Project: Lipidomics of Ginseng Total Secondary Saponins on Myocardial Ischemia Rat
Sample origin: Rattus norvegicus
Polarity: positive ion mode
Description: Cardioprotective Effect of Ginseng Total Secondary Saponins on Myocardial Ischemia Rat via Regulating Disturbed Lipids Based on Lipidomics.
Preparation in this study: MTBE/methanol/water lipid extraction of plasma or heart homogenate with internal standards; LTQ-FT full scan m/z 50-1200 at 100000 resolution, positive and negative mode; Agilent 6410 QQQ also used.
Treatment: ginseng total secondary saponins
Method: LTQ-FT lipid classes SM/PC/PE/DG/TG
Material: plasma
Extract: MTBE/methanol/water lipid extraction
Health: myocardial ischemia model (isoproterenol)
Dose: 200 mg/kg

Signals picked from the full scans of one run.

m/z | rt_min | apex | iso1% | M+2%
702.498 | 1.05 | 3.7e3 | - | -
436.342 | 1.05 | 2.3e3 | - | -
690.618 | 1.25 | 1.1e3 | - | -
639.435 | 1.36 | 1.3e3 | - | -
475.326 | 1.38 | 8.1e3 | - | -
507.341 | 1.38 | 2.4e3 | - | -
408.311 | 1.45 | 4.5e3 | - | -
539.356 | 1.58 | 2.7e3 | - | -
436.343 | 1.74 | 3.8e3 | - | -
432.281 | 1.80 | 1.2e4 | - | -
436.343 | 1.89 | 2.5e3 | - | -
420.260 | 2.05 | 1.5e3 | - | -
525.340 | 2.09 | 3.1e3 | 40 | -
539.356 | 2.16 | 3.8e3 | - | -
511.325 | 2.18 | 1.5e3 | - | -
476.307 | 2.24 | 1.1e4 | 27 | -
540.360 | 2.69 | 1.3e3 | - | -
436.343 | 2.71 | 3.0e3 | - | -
564.360 | 2.76 | 1.4e4 | - | -
564.360 | 2.84 | 2.6e3 | - | -
475.326 | 2.96 | 7.7e3 | - | -
470.371 | 2.96 | 1.8e3 | - | -
652.412 | 3.00 | 1.1e4 | - | -
559.325 | 3.02 | 2.6e3 | - | -
696.439 | 3.07 | 8.7e3 | - | -
588.410 | 3.13 | 4.2e3 | - | -
583.455 | 3.15 | 2.5e3 | - | -
837.653 | 3.39 | 1.2e4 | - | -
927.662 | 3.48 | 7.1e3 | - | -
599.380 | 3.53 | 4.7e3 | - | -
525.340 | 3.64 | 2.0e3 | - | -
599.549 | 3.74 | 8.3e3 | 52 | -
927.662 | 3.76 | 2.8e3 | - | -
588.410 | 3.80 | 2.0e3 | - | -
703.500 | 3.85 | 1.7e3 | - | -
698.544 | 3.85 | 1.5e3 | - | -
816.584 | 3.87 | 1.7e3 | - | -
525.339 | 3.96 | 2.3e3 | - | -
436.343 | 4.03 | 1.7e3 | - | -
533.326 | 4.05 | 5.2e3 | - | -
837.653 | 4.08 | 1.5e3 | - | -
517.331 | 4.12 | 3.3e3 | - | -
409.241 | 4.12 | 3.3e3 | - | -
481.327 | 4.15 | 4.4e3 | - | -
464.301 | 4.15 | 4.4e3 | - | -
533.326 | 4.17 | 5.7e3 | - | -
809.077 | 4.56 | 5.2e3 | 184 | -
792.596 | 4.79 | 8.2e3 | - | -
412.238 | 5.07 | 2.8e3 | - | -
434.228 | 5.12 | 4.6e3 | - | -
702.497 | 5.14 | 1.5e4 | - | -
424.306 | 5.21 | 7.1e3 | - | -
703.500 | 5.24 | 2.2e3 | - | -
570.930 | 5.26 | 1.2e4 | - | -
503.049 | 5.26 | 5.4e3 | - | -
793.600 | 5.26 | 3.9e3 | - | -
504.337 | 5.61 | 3.9e3 | - | -
453.344 | 5.84 | 3.3e3 | - | -
460.269 | 5.98 | 1.5e4 | - | -
473.265 | 5.98 | 4.5e3 | - | -
489.215 | 5.98 | 3.9e3 | - | -
560.335 | 6.05 | 4.8e3 | - | -
453.344 | 6.15 | 3.1e3 | - | -
583.455 | 6.17 | 1.7e3 | - | -
493.389 | 6.19 | 6.4e3 | - | -
638.186 | 6.22 | 3.4e3 | - | -
511.288 | 6.24 | 1.4e4 | - | -
506.332 | 6.24 | 1.4e4 | 31 | -
552.329 | 6.29 | 7.0e3 | - | -
676.234 | 6.31 | 1.4e4 | - | -
698.545 | 6.32 | 2.2e3 | - | -
680.515 | 6.34 | 7.3e3 | - | -
684.213 | 6.34 | 4.5e3 | - | -
617.180 | 6.36 | 4.3e3 | - | -
657.203 | 6.36 | 4.3e3 | - | -
927.660 | 6.37 | 2.6e3 | - | -
724.569 | 6.39 | 5.1e3 | - | -
702.497 | 6.41 | 1.5e4 | - | -
616.177 | 6.41 | 1.0e4 | - | -
552.330 | 6.44 | 7.2e3 | - | -
495.404 | 6.46 | 6.9e3 | - | -
677.237 | 6.46 | 4.7e3 | - | -
468.309 | 6.71 | 1.0e4 | - | -
588.409 | 6.71 | 3.9e3 | - | -
457.280 | 6.86 | 1.6e4 | - | -
515.333 | 6.88 | 1.4e4 | - | -
490.290 | 6.94 | 6.3e3 | - | -
493.389 | 7.03 | 1.3e4 | - | -
423.077 | 7.04 | 5.1e3 | - | -
703.500 | 7.09 | 3.3e3 | - | -
638.330 | 7.11 | 7.5e3 | - | -
786.202 | 7.13 | 9.6e3 | - | -
402.238 | 7.18 | 6.4e3 | - | -
510.319 | 7.19 | 9.1e3 | - | -
479.262 | 7.19 | 5.1e3 | - | -
588.410 | 7.19 | 4.0e3 | - | -
512.335 | 7.23 | 1.4e4 | - | -
493.389 | 7.23 | 4.1e3 | - | -
724.569 | 7.29 | 6.2e3 | - | -
420.260 | 7.29 | 2.4e3 | - | -
